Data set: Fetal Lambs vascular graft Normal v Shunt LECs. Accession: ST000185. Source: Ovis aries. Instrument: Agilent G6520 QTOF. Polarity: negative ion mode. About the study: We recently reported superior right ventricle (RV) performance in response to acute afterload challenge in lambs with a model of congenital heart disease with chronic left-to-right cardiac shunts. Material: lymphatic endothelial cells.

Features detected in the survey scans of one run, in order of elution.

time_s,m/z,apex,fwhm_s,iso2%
1942,269.246,9.5e2,14,-
1943,462.896,8.5e2,9,-
1945,293.185,1.3e3,20,-
1945,256.897,1.0e3,28,-
1946,882.997,1.2e3,136,-
1946,445.184,1.2e3,7,-
1946,780.024,1.1e3,28,-
1946,295.227,9.0e2,46,-
1947,161.003,9.8e2,21,-
1950,434.874,8.6e2,7,-
1950,220.921,8.4e2,13,-
1951,284.268,1.7e3,102,-
1951,414.836,8.5e2,11,-
1951,416.807,8.2e2,7,-
1952,436.862,1.5e3,67,-
1952,994.031,1.2e3,297,-
1952,342.959,1.1e3,33,-
1954,223.024,9.3e2,38,-
1956,202.030,8.3e2,18,-
1956,468.899,8.2e2,14,-
1957,285.100,1.1e3,9,-
1957,223.020,8.8e2,12,-
1958,605.997,1.5e3,96,-
1958,194.890,1.4e3,8,-
1958,280.985,1.1e3,10,-
1958,396.219,9.8e2,35,-
1958,402.974,9.4e2,22,-
1958,137.036,8.4e2,11,-
1958,440.849,8.2e2,7,-
1959,208.070,1.4e3,79,-
1959,361.008,1.2e3,25,-
1959,258.921,1.1e3,11,-
1959,230.986,8.9e2,42,-
1959,171.102,8.6e2,9,-
1960,305.215,1.6e3,6,-
1960,243.967,1.3e3,39,-
1960,482.941,8.2e2,31,-
1961,468.891,8.6e2,18,-
1962,192.881,1.7e3,131,-
1963,412.837,1.2e3,12,-
